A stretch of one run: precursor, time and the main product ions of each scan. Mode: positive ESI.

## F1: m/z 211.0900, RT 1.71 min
84.963 52
138.029 54
142.977 73
154.073 94
167.064 54
168.069 999
169.075 135
170.073 54
173.087 79
181.078 202
182.087 118
183.091 409
196.063 212
197.067 182

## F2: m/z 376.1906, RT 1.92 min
116.074 172
136.075 156
144.085 115
155.082 121
177.051 105
185.122 134
193.134 191
229.159 150
233.131 999
234.094 121
239.135 137
261.123 105
303.130 130
312.198 207

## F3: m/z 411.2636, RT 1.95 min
70.068 33
72.083 50
116.074 115
171.150 107
197.131 20
199.146 33
213.124 999
214.128 117

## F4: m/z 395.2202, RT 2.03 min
110.070 254
155.091 745
168.101 222
183.150 226
217.119 551
221.110 236
248.118 180
249.100 410
266.128 999
300.145 169
328.156 162
339.198 166
345.170 194
363.172 159

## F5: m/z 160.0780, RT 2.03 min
77.038 38
78.043 38
89.041 37
91.055 42
92.056 39
105.069 68
117.058 148
118.066 43
119.065 37
130.060 37
132.077 43
140.051 48
142.064 44
160.076 999

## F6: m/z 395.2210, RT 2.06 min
70.065 230
110.075 893
138.066 169
155.091 503
176.085 216
182.099 137
217.118 406
218.117 122
235.131 120
249.100 365
266.125 999
328.148 188
345.167 133
363.174 139

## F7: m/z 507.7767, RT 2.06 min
195.113 201
208.107 216
217.119 999
237.112 244
246.116 193
266.123 264
314.171 638
315.175 191
318.153 183
328.183 301
328.688 191
346.146 201
363.173 266
474.210 296

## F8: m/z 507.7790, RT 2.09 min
70.067 184
191.084 359
208.108 254
217.118 999
237.115 209
266.126 399
314.170 861
328.180 192
345.169 259
346.154 258
363.176 336
473.222 221
474.213 327
491.233 190

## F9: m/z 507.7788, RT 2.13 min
70.068 215
110.073 281
155.094 200
191.078 200
217.119 999
235.123 245
266.123 646
300.144 211
314.170 593
345.169 417
346.148 237
363.177 499
474.208 295
491.233 223

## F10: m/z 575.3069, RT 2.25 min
110.075 130
120.084 377
198.119 180
199.104 135
217.131 999
218.137 156
223.156 160
226.122 340
234.106 295
245.128 471
314.148 124
331.161 588
428.212 892
432.695 113

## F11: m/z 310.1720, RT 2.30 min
70.068 209
84.081 145
104.054 276
120.085 251
142.057 103
147.118 321
153.093 117
186.060 103
217.137 299
226.157 154
235.120 103
244.163 999
245.158 142
300.174 134

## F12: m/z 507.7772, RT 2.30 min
110.075 365
181.100 347
191.086 280
199.112 220
208.111 246
217.119 999
237.123 358
266.133 280
314.170 921
328.173 205
345.173 257
346.148 332
363.179 395
474.220 235

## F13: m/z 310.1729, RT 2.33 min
70.067 376
84.082 186
104.055 100
120.083 294
129.103 101
130.089 190
135.094 74
147.114 402
209.121 64
217.134 383
226.154 135
244.166 999
245.169 96
300.169 172

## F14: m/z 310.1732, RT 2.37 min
70.067 175
84.083 125
104.057 69
120.083 392
129.102 61
130.085 194
147.112 338
217.133 416
218.142 55
226.156 234
227.151 57
244.166 999
245.150 48
300.172 122

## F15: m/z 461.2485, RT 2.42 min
70.062 91
104.054 136
153.136 96
157.099 148
169.127 225
197.126 317
205.104 174
229.156 443
230.160 148
260.138 106
263.139 999
264.146 181
360.195 520
398.298 101

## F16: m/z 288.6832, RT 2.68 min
70.068 145
86.101 112
95.066 66
110.072 999
111.073 77
116.072 238
138.066 52
159.061 48
178.070 56
178.135 620
179.139 167
223.155 767
233.140 91
251.154 203

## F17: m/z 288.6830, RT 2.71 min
70.069 99
95.061 144
110.074 999
116.072 282
178.136 455
179.129 91
193.133 78
206.130 87
208.062 84
223.159 857
224.156 109
234.114 82
251.150 152
270.174 105

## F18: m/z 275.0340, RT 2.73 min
100.024 63
120.082 83
123.020 99
124.019 89
181.077 71
215.106 76
223.014 71
234.951 175
235.071 66
241.041 96
247.005 68
252.964 94
258.147 116
275.030 999

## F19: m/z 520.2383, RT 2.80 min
136.074 376
319.152 238
323.045 196
359.669 205
361.666 192
391.682 464
392.180 422
394.194 397
438.696 259
453.721 284
475.720 999
476.224 430
476.725 230
511.711 276

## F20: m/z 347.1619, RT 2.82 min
91.054 555
119.051 215
136.075 999
147.043 238
251.115 212
253.115 212
267.108 218
272.135 733
273.126 272
300.148 352
301.143 510
310.148 664
319.147 364
324.144 215

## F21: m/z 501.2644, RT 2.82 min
70.068 274
120.082 241
136.074 349
155.082 519
183.150 187
184.079 222
213.082 390
230.113 999
233.123 214
245.127 208
252.133 391
261.122 372
337.220 409
338.223 201

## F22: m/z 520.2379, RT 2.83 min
338.157 150
372.679 175
381.682 172
391.682 338
392.184 123
394.196 602
394.697 237
422.703 109
430.192 130
463.215 126
475.723 999
476.228 258
476.733 138
477.231 106

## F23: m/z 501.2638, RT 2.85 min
136.078 159
155.085 262
183.151 150
188.091 137
213.089 350
217.138 222
230.112 999
233.124 228
252.134 215
261.125 259
301.192 244
337.222 356
365.211 190
408.185 181

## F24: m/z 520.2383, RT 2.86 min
261.115 195
272.135 356
289.134 156
310.153 181
391.682 618
392.180 214
393.187 211
394.201 253
430.185 314
440.205 214
463.206 192
475.725 999
476.228 576
476.719 320

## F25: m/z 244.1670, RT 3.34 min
77.038 77
130.067 72
146.065 65
152.096 77
158.055 91
159.070 602
160.079 75
172.078 132
185.085 79
186.103 75
189.045 82
210.094 135
242.156 123
244.170 999

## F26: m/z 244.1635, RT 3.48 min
156.048 98
158.055 182
159.067 999
160.078 154
172.076 762
174.971 98
175.062 182
176.068 124
183.068 119
184.075 330
185.082 156
186.091 220
202.084 122
242.153 342

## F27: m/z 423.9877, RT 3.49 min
217.133 115
225.955 128
229.061 111
240.981 140
259.953 111
285.849 111
286.183 115
289.010 999
290.904 132
291.002 111
307.020 493
333.998 268
396.202 145
396.354 123

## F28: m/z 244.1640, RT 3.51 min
158.062 279
159.066 999
160.069 470
171.089 114
172.076 690
182.934 125
184.075 742
185.086 162
186.054 217
198.090 121
212.100 180
221.930 165
239.944 121
242.151 272

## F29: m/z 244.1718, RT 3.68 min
130.065 58
158.059 58
159.067 598
160.073 55
163.912 29
172.077 245
173.085 58
175.060 46
184.074 185
185.084 56
186.090 62
198.088 39
242.149 69
244.169 999

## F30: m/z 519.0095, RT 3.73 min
162.057 52
186.060 61
198.090 67
258.151 123
260.164 999
261.173 123
279.857 63
337.349 59
342.143 46
359.863 54
378.924 44
384.840 65
409.146 54
517.239 56

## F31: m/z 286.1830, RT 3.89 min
146.062 233
159.068 729
160.076 400
162.055 411
172.074 366
173.079 161
175.060 257
183.075 260
184.076 999
185.080 322
186.080 417
198.092 599
199.094 219
270.182 202

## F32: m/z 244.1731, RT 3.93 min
130.069 19
158.060 22
159.069 475
160.072 56
172.076 150
173.081 54
175.065 12
184.075 56
185.082 45
186.091 19
242.155 53
244.171 999

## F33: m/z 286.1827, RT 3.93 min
158.055 168
159.070 484
160.069 172
162.052 202
172.077 358
175.062 179
183.072 314
184.077 576
186.077 229
188.067 264
198.092 334
226.118 159
284.201 188
286.180 999

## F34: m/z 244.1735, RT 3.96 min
118.062 14
130.065 11
145.054 18
158.060 26
159.068 438
160.073 49
172.076 133
173.081 34
175.061 26
176.940 9
184.081 11
186.091 29
244.171 999

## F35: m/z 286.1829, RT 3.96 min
158.060 186
159.066 205
160.072 99
162.057 167
172.078 186
175.065 195
183.073 156
184.076 263
185.080 143
188.069 83
197.079 89
198.092 487
212.105 94
286.182 999

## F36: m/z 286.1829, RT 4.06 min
146.061 149
158.059 278
159.068 713
160.075 125
162.054 224
172.076 355
175.066 172
176.074 134
183.068 227
184.077 383
186.078 181
198.092 725
199.095 161
286.181 999

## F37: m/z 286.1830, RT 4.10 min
158.062 159
159.068 674
160.071 89
162.057 319
172.076 277
175.064 255
183.067 175
184.074 294
185.083 153
188.069 82
198.090 648
212.111 83
270.189 83
286.180 999

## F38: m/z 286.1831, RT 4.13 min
156.080 65
158.062 126
159.067 612
160.074 73
162.055 282
172.077 173
175.063 158
183.067 131
184.075 332
185.085 136
186.064 121
188.073 90
198.093 430
286.180 999

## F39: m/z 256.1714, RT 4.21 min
146.059 278
147.074 133
159.068 859
172.077 292
175.062 649
176.077 195
184.075 685
185.085 368
186.056 999
188.073 400
198.916 191
201.079 184
234.941 166
256.169 519

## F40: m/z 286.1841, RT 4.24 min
158.061 110
159.067 273
160.076 64
162.056 136
172.076 165
175.064 111
183.068 138
184.075 464
185.080 133
186.080 72
198.091 539
199.094 87
212.106 69
286.180 999

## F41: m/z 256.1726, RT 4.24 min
147.080 76
159.068 673
168.077 135
172.078 359
174.050 105
175.063 999
184.074 418
185.085 166
186.059 629
188.069 109
200.069 145
201.082 74
202.083 95
256.169 437

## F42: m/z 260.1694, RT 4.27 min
146.060 61
147.069 104
174.053 14
175.064 472
176.068 55
186.057 13
188.070 90
189.075 13
202.086 11
260.166 999

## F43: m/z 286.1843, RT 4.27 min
158.060 220
159.068 888
162.055 317
172.076 272
175.063 205
183.068 213
184.075 662
185.082 208
186.082 131
198.091 999
199.095 242
212.109 156
226.122 105
240.137 130

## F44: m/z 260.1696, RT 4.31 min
146.061 41
147.068 76
148.072 10
159.068 9
175.064 416
176.068 57
186.059 11
188.070 81
189.075 19
202.086 9
260.166 999

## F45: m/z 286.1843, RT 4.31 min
158.061 143
159.068 999
160.074 142
162.055 335
172.075 274
174.053 116
175.064 162
183.070 144
184.076 415
185.082 179
186.085 239
188.070 119
198.092 489
212.106 107

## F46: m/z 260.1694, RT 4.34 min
133.056 10
146.062 41
147.069 99
175.064 442
176.067 68
186.061 13
188.072 78
189.077 16
258.151 11
260.167 999

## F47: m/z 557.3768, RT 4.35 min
184.085 90
185.130 78
270.183 826
271.203 84
272.201 999
273.203 103
284.196 116
286.180 688
287.182 147
288.197 585
289.199 297
298.213 141
377.027 78
502.671 80

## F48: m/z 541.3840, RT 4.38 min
270.186 999
271.191 140
272.201 719
273.203 147
284.196 28
286.176 37

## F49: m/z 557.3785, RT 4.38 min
212.025 43
270.186 999
271.189 184
272.201 840
284.201 118
285.202 43
286.178 634
287.181 130
288.197 615
289.198 161
290.207 43
315.324 45
323.045 54
425.512 47

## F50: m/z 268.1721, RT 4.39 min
158.061 23
159.070 359
160.073 25
168.082 174
172.077 162
173.082 35
183.071 26
184.077 999
185.083 462
186.090 99
198.091 112

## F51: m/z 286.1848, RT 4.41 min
158.061 166
159.069 999
160.075 87
162.056 271
172.076 326
175.062 102
183.069 137
184.076 386
185.082 118
186.088 212
198.092 497
199.096 92
212.108 97
286.181 944

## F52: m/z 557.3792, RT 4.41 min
83.082 32
172.071 31
198.090 66
270.186 999
271.186 136
272.199 957
273.205 135
286.180 822
287.186 148
288.195 440
289.204 123
298.222 61
331.834 31
375.729 29

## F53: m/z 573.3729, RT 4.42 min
159.069 53
162.056 71
198.090 22
260.160 22
272.207 21
282.271 21
286.179 999
287.182 233
288.195 568
289.200 131
319.674 25
326.226 23

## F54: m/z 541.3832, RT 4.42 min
188.073 21
268.166 23
269.255 32
270.187 999
271.190 234
272.202 889
273.202 51
286.174 108
396.938 26

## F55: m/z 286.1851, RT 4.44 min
158.060 171
159.069 722
160.072 75
162.056 198
172.076 270
175.063 120
183.069 177
184.076 489
185.082 115
186.087 159
198.092 625
199.096 114
212.106 95
286.182 999

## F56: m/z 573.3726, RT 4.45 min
159.068 59
168.015 40
174.061 38
185.087 37
198.089 126
219.997 49
254.158 65
284.192 46
286.179 999
287.184 373
288.197 668
289.199 296
314.215 40
351.137 54

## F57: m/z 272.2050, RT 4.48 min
130.065 9
158.060 10
159.069 377
160.073 49
168.082 30
172.076 190
173.081 34
175.064 19
184.076 268
185.083 145
186.090 56
198.092 27
270.186 380
272.202 999

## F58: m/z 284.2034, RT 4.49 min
159.071 881
160.074 231
162.054 274
172.075 461
175.062 194
183.071 421
184.076 610
185.082 283
186.058 471
188.068 206
198.090 999
199.095 233
226.127 238
284.202 965

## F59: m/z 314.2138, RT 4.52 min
158.065 276
159.068 725
160.072 114
172.077 264
175.063 333
183.072 193
184.075 495
186.090 109
198.089 121
214.116 145
221.105 102
224.100 109
312.199 162
314.213 999

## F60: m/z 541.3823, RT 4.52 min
270.186 999
271.189 138
272.201 792
273.205 82

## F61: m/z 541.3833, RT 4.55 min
269.254 27
270.184 753
271.188 118
272.202 999
273.206 119

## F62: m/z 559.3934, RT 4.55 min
270.184 606
271.188 128
272.201 999
273.205 190
286.182 24
288.197 681
289.200 101
290.202 27
298.216 23

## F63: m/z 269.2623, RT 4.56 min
158.061 32
159.069 714
168.081 142
170.059 21
172.076 409
173.082 46
184.076 999
185.083 540
186.090 185
187.094 21
198.091 81

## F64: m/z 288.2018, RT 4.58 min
158.059 45
159.070 462
160.071 45
162.056 120
172.077 92
173.081 22
175.063 58
176.070 20
186.093 156
187.096 16
188.073 17
200.108 17
270.185 29
288.199 999

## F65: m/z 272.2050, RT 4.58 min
146.060 15
159.069 389
160.072 48
161.078 15
168.084 25
172.077 185
173.083 53
175.064 58
184.076 223
185.083 131
186.088 62
188.073 27
270.186 416
272.203 999

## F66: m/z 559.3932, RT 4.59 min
159.071 82
172.074 109
173.087 75
185.017 63
270.184 671
272.197 947
273.204 154
286.217 72
288.193 999
289.203 211
298.218 449
299.218 91
407.020 111
414.422 79

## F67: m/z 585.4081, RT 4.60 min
172.074 136
270.186 120
286.185 133
288.194 421
289.203 228
296.198 214
297.200 167
298.216 999
299.221 275
305.130 97
314.208 269
315.216 128
330.789 84
473.150 99

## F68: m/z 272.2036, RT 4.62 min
146.066 23
159.069 409
160.074 47
168.082 51
172.076 185
173.082 40
175.062 112
184.077 264
185.081 132
186.081 59
188.074 34
199.094 20
270.186 425
272.200 999

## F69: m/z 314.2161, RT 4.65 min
158.059 158
159.069 575
160.074 133
162.055 99
172.078 320
175.062 128
176.069 87
184.076 202
186.092 74
188.071 85
198.090 75
216.103 104
296.201 100
314.212 999

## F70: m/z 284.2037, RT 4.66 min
146.062 514
159.069 405
160.077 151
172.078 300
174.054 303
175.064 999
184.077 403
185.084 296
186.058 817
188.069 300
198.092 334
200.072 205
202.082 145
284.201 870

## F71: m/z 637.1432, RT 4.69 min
175.060 331
260.165 999
261.168 308
276.938 217
294.941 506
307.011 230
333.994 279
334.995 130
418.963 140
492.107 263
534.075 178
536.090 642
537.103 243
560.162 165

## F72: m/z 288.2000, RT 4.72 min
146.062 44
147.069 45
159.068 87
162.056 20
172.075 23
174.054 14
175.063 430
176.067 59
186.058 50
188.071 136
189.076 21
202.085 22
286.188 109
288.197 999

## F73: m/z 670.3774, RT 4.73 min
153.057 310
157.057 177
211.128 203
245.035 186
245.115 367
313.132 225
315.106 999
333.113 203
357.186 186
381.261 879
391.073 203
503.242 570
527.321 283
537.220 283

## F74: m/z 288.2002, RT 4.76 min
146.059 29
147.068 56
159.068 63
162.055 15
172.079 13
174.056 13
175.063 348
176.067 38
186.057 53
188.070 64
189.078 22
202.084 21
286.186 120
288.196 999

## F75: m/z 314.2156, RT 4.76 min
158.059 145
159.069 515
160.073 75
172.076 370
175.061 78
183.066 77
184.075 166
186.088 74
188.070 88
196.075 76
198.093 110
216.102 74
296.200 113
314.212 999

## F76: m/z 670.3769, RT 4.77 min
85.032 215
189.159 193
211.135 170
221.044 197
239.093 282
287.119 188
315.107 659
373.164 220
381.262 936
423.778 175
503.247 703
527.321 999
537.245 170
561.309 170

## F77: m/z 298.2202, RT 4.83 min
159.069 611
160.077 93
172.077 406
173.083 43
184.072 226
185.083 66
186.088 93
196.078 44
197.083 47
198.090 73
210.090 130
225.104 53
296.199 258
298.216 999

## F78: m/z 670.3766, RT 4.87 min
75.049 98
85.026 171
129.054 146
171.135 112
276.116 112
281.144 194
287.111 126
315.107 387
381.262 999
382.250 112
503.241 440
527.313 340
584.591 118
631.083 104

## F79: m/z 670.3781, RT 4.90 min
153.128 174
171.138 196
177.007 252
211.132 187
245.034 326
263.046 475
315.105 999
381.261 986
409.176 217
503.253 341
527.316 425
537.221 296
538.219 174
543.275 236

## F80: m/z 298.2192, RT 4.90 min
159.069 316
160.072 75
172.075 230
173.080 34
175.060 35
176.068 35
184.076 268
185.084 155
186.094 63
198.094 45
210.091 97
211.101 52
296.197 59
298.220 999

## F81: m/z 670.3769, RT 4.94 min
159.060 191
166.041 239
171.139 335
211.142 298
287.096 186
288.203 186
315.105 749
335.087 181
373.159 282
381.257 839
409.175 202
503.243 999
527.320 579
537.223 202

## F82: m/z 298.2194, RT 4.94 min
158.061 25
159.070 341
160.075 40
168.081 30
172.076 216
173.083 48
183.068 31
184.077 349
185.082 155
186.088 66
198.090 66
210.085 34
296.201 113
298.218 999

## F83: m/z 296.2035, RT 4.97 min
158.057 81
159.068 707
160.079 59
161.077 65
168.082 123
172.075 568
183.068 93
184.077 999
185.084 552
186.091 272
196.074 68
198.092 263
210.096 69
211.088 71

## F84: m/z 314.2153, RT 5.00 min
159.069 533
162.055 116
172.075 219
175.064 219
184.076 206
185.081 65
186.085 83
188.069 116
198.092 224
227.097 80
245.106 82
263.117 64
312.232 158
314.211 999

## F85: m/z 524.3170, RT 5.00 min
177.008 200
211.129 689
243.879 184
245.037 189
245.105 315
263.113 394
266.270 221
287.119 195
335.139 352
347.131 263
357.190 999
379.246 258
381.263 857
382.272 189

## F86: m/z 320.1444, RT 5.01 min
83.047 85
98.975 111
145.043 142
159.072 286
160.072 466
162.057 144
172.074 216
173.079 149
177.042 85
193.958 93
245.114 188
263.117 126
317.230 999
318.234 175

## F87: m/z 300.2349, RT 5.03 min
130.068 15
159.069 252
160.073 35
168.085 37
172.075 191
173.079 33
175.061 16
183.061 15
184.076 250
185.084 133
186.091 70
198.092 38
298.218 557
300.233 999

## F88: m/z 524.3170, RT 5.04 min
85.030 328
158.995 204
211.132 529
227.090 175
263.044 259
287.115 197
305.125 204
317.132 175
357.194 999
381.257 860
409.175 233
416.237 182
433.246 324
434.248 200

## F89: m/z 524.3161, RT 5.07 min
98.975 198
158.996 226
203.023 153
211.129 875
221.038 286
245.108 170
263.112 147
305.129 181
317.121 144
331.139 170
357.189 993
381.261 999
411.196 184
415.237 238

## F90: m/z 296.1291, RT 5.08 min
159.068 243
160.068 89
168.081 139
169.089 31
172.076 231
173.082 52
184.077 999
185.083 585
186.090 178
198.091 268
207.081 33
210.090 43
246.104 36
263.116 34

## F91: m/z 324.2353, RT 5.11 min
159.070 358
172.075 887
173.086 112
179.066 85
183.077 106
184.076 318
185.088 131
186.090 114
198.089 235
199.091 121
212.108 116
224.112 93
238.120 91
324.233 999

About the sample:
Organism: Pseudomonas aeruginosa
Mass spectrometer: microTOF LC
Strain: PA14
Extract: ethyl acetate/methanol
Genotype: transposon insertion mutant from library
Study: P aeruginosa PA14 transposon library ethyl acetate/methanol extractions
